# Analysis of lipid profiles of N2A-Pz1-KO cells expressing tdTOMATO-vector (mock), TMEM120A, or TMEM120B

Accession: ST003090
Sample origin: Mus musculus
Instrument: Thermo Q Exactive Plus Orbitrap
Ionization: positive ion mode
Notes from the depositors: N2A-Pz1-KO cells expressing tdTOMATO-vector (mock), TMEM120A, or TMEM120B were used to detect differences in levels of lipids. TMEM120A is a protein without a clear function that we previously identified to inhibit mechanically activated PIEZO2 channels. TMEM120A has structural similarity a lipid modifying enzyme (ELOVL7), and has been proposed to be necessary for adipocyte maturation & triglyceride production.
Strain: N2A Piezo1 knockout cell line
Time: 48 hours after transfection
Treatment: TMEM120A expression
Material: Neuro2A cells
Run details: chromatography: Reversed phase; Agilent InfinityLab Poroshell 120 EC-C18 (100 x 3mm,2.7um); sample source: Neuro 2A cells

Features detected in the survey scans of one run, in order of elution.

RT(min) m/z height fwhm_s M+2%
18.28 565.5547 6.1e5 15 10
18.29 593.5859 6.3e5 13 9
18.29 849.8261 5.0e5 12 19
18.29 963.9491 3.8e5 13 -
18.29 948.8938 2.2e5 14 -
18.31 875.8414 3.3e5 13 21
18.32 976.9615 4.5e5 13 29
18.33 962.9457 5.6e5 13 -
18.33 619.6014 2.1e5 14 -
18.33 974.9096 1.4e5 15 -
18.33 564.5424 9.2e4 12 -
18.36 1002.9771 1.6e5 15 -
18.36 946.9140 2.9e5 15 -
18.36 591.5703 2.7e5 13 -
18.36 563.5391 2.2e5 14 -
18.37 924.8419 4.6e5 13 8
18.37 988.9614 2.1e5 13 27
18.40 923.8386 6.6e5 14 -
18.40 1003.9808 1.2e5 14 -
18.40 901.8564 1.0e5 15 -
18.45 949.8545 1.1e5 17 25
18.46 944.8991 6.2e5 16 -
18.50 941.8494 2.8e5 13 24
18.50 880.8682 2.5e5 14 -
18.50 1006.9723 9.9e4 10 -
18.53 881.8716 1.5e5 15 -
18.53 1020.9880 8.4e4 12 -
18.55 964.9166 7.8e5 13 5
18.55 967.8649 4.8e5 13 -
18.55 906.8838 4.1e5 14 -
18.55 1032.9880 1.3e5 12 32
18.56 991.9422 1.7e5 13 -
18.57 968.8684 3.3e5 13 -
18.57 1047.0037 1.0e5 12 32
18.58 698.6802 8.9e4 11 -
18.58 908.8916 8.8e4 13 -
18.59 724.6956 2.5e5 11 -
18.60 993.8806 2.7e5 15 27
18.60 1016.9535 1.5e5 15 25
18.60 729.6510 8.6e4 11 -
18.61 932.8994 2.0e5 15 -
18.62 703.6354 1.3e5 11 -
18.63 1014.9410 3.5e5 16 -
18.78 950.9097 1.1e5 17 -
18.79 977.9290 9.9e4 14 -
18.80 565.5549 2.7e5 13 8
18.80 877.8576 2.1e5 11 23
18.81 899.8391 7.9e5 12 22
18.81 964.9616 2.7e5 12 24
18.81 978.9776 2.2e5 11 24
18.81 621.6174 1.3e5 14 -
18.81 976.9253 1.5e5 13 -
18.82 537.5237 1.9e5 13 -
18.84 990.9773 2.8e5 13 27
18.84 923.9124 2.7e5 14 -
18.84 1004.9931 2.2e5 13 -
18.84 593.5862 1.7e5 16 -
18.85 927.8611 2.2e5 13 -
18.86 903.8730 1.7e5 12 -
18.86 563.5392 1.0e5 12 -
18.87 591.5705 9.2e4 14 -
18.90 1016.9930 1.2e5 14 -
18.92 951.8701 4.4e5 16 22
18.92 974.9456 1.6e5 16 -
18.94 975.9497 1.1e5 15 -
18.97 972.9307 2.9e5 17 -
19.04 966.9324 2.6e5 12 -
19.06 970.8845 1.5e5 12 -
19.08 908.8997 1.4e5 13 -
19.09 969.8810 2.0e5 12 -
19.10 992.9483 4.3e5 13 -
19.13 934.9154 2.1e5 15 24
19.13 993.9527 1.1e5 14 -
19.13 995.8967 3.1e5 13 27
19.13 909.9032 8.9e4 14 -
19.14 1018.9655 2.4e5 15 17
19.18 1016.9570 7.7e5 15 -
19.19 1021.9124 1.5e5 16 32
19.19 960.9309 1.0e5 15 -
19.21 752.7272 5.2e5 12 -
19.22 757.6824 2.1e5 12 17
19.24 753.7306 3.0e5 12 -
19.24 1042.9728 1.4e5 16 -
19.41 1007.0087 1.1e5 12 -
19.42 927.8703 4.7e5 13 22
19.42 565.5549 1.1e5 13 -
19.43 992.9930 1.3e5 13 -
19.43 905.8886 1.0e5 12 30
19.44 953.8857 5.7e5 14 25
19.44 1019.0086 1.4e5 13 -
19.45 1033.0244 1.1e5 14 -
19.50 979.9015 2.2e5 15 25
19.54 1000.9621 1.1e5 18 -
19.68 992.9573 3.5e5 13 -
19.69 994.9639 9.0e4 13 -
19.71 993.9606 2.5e5 13 -
19.72 1023.9281 1.5e5 14 28
19.72 962.9466 9.8e4 16 -
19.74 1018.9729 6.7e5 14 29
19.74 307.0991 9.7e4 272 -
19.77 1049.9438 1.0e5 15 -
19.79 1046.9963 1.3e5 15 -
19.80 1044.9885 4.2e5 15 -
19.83 1045.9919 3.2e5 16 -
19.84 1163.0518 8.5e4 14 36
19.85 1071.0041 1.1e5 18 -
19.92 785.7138 9.1e4 13 -
19.93 780.7585 2.1e5 13 14
19.95 754.7429 9.6e4 13 21
19.96 759.6982 9.7e4 12 -
19.99 360.3232 2.6e5 144 -
20.08 955.9019 1.9e5 13 -
20.09 950.9467 6.8e5 13 24
20.12 976.9623 8.4e5 16 27
20.14 981.9175 2.4e5 16 -
20.15 1002.9780 3.2e5 16 -
20.17 1007.9333 8.8e4 17 -
20.18 1003.9814 2.2e5 16 -
20.34 375.1562 1.8e5 238 -
20.38 1020.9888 8.9e4 13 -
20.42 1048.0077 3.2e5 15 -
20.44 1051.9597 9.4e4 15 -
20.45 1049.0111 1.2e5 15 -
20.46 1047.0043 4.2e5 14 -
20.48 1077.9752 9.2e4 16 -
20.49 1073.0199 4.0e5 16 -
20.55 360.3233 2.6e5 18 -
20.56 1191.0832 9.0e4 16 -
20.60 1099.0356 1.2e5 17 -
20.83 978.9782 1.9e5 13 27
20.85 1004.9938 2.9e5 16 -
20.85 1009.9491 9.4e4 16 -
20.92 1031.0095 1.2e5 17 -
21.23 1075.0357 2.6e5 15 -
21.26 1076.0390 2.0e5 16 -
21.31 1101.0513 2.7e5 16 34
21.40 1127.0670 9.4e4 18 42
21.71 1033.0251 1.3e5 16 31
21.77 413.2658 8.9e4 238 -
21.81 360.3233 2.7e5 89 -
22.06 516.2087 2.3e5 19 4
22.17 383.2036 4.8e5 229 2
22.19 365.1357 1.5e5 169 -
22.20 360.1501 1.1e5 16 -
22.21 365.1057 1.5e5 14 -
22.22 337.1043 1.5e5 134 -
22.22 399.1782 1.2e5 13 -
22.23 597.0112 8.7e4 9 -
22.25 433.0049 3.7e5 10 -
22.25 515.0083 2.2e5 9 3
22.26 351.0017 4.6e5 10 -
22.27 874.6541 1.5e5 18 18
22.27 812.5425 1.3e5 11 -
22.27 846.6229 1.3e5 17 16
22.28 329.0071 1.3e5 20 14
22.29 818.5918 8.5e4 17 -
22.38 790.5601 4.2e5 17 12
22.39 762.5288 1.0e5 17 -
22.49 777.3287 8.5e4 51 -
22.57 404.9933 1.0e5 28 15
22.60 322.9901 1.7e5 25 -
22.64 361.1020 8.5e4 25 20
22.64 301.0445 1.2e5 24 -
22.69 319.0551 1.2e5 25 -
22.73 496.9571 1.6e5 32 -
22.79 414.9537 1.2e5 34 -
